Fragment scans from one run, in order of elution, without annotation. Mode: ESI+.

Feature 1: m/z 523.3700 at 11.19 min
83.0884 (5), 211.1065 (20), 225.0601 (17), 267.1224 (5), 298.3359 (5), 298.3729 (7), 299.2375 (5), 322.3278 (5), 505.3707 (5), 523.3731 (100)

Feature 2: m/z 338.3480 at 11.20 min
69.0724 (85), 81.0738 (54), 83.0874 (100), 93.0751 (87), 95.0893 (90), 97.0674 (58), 97.1031 (83), 107.0881 (68), 109.1038 (52), 121.1058 (56)

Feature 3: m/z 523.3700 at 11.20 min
164.9336 (7), 169.0427 (9), 209.0156 (4), 219.0181 (5), 227.0485 (4), 247.2023 (4), 266.0302 (4), 269.3144 (5), 270.3232 (17), 523.3663 (100)

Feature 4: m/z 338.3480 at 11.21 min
81.0747 (51), 83.0881 (100), 91.0586 (43), 93.0732 (86), 95.0887 (69), 97.0674 (42), 97.1050 (50), 100.0788 (30), 107.0874 (60), 121.1068 (37)

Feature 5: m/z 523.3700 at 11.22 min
72.0514 (4), 81.0730 (4), 109.1142 (5), 138.0557 (4), 172.1142 (4), 224.0916 (6), 267.1251 (7), 335.2259 (5), 373.2105 (4), 523.3698 (100)

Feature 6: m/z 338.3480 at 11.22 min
69.0715 (47), 79.0600 (53), 81.0710 (83), 83.0897 (57), 93.0745 (55), 95.0885 (100), 97.0672 (74), 107.0894 (66), 109.1027 (60), 135.1224 (52)

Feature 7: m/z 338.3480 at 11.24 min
69.0735 (55), 79.0576 (54), 81.0727 (88), 83.0902 (64), 93.0738 (58), 95.0886 (65), 97.0660 (79), 97.1053 (48), 107.0890 (100), 121.1043 (68)

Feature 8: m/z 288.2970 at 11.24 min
70.0693 (42), 88.0745 (100), 88.0827 (27), 102.0958 (12), 106.0885 (86), 156.9605 (14), 181.0667 (11), 244.2751 (15), 270.2833 (21), 288.2940 (68)

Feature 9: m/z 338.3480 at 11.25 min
69.0734 (49), 81.0746 (88), 83.0894 (100), 86.0637 (37), 93.0737 (60), 95.0886 (42), 97.0666 (46), 97.1046 (52), 107.0885 (37), 111.1227 (34)

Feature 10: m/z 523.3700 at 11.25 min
82.0717 (7), 114.0800 (8), 207.0315 (12), 232.9913 (10), 250.0873 (7), 298.3521 (15), 322.1704 (15), 379.1952 (19), 382.9079 (8), 523.3758 (100)

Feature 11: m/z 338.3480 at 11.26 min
69.0732 (32), 81.0714 (24), 83.0892 (100), 93.0742 (97), 95.0893 (59), 97.0679 (36), 97.1052 (27), 107.0881 (49), 121.1026 (33), 296.3370 (24)

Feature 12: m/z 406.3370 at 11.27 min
103.0585 (10), 120.0828 (23), 121.0885 (34), 144.0977 (27), 149.0559 (12), 151.0773 (11), 153.0218 (100), 178.1282 (9), 225.1190 (13), 360.3380 (27)
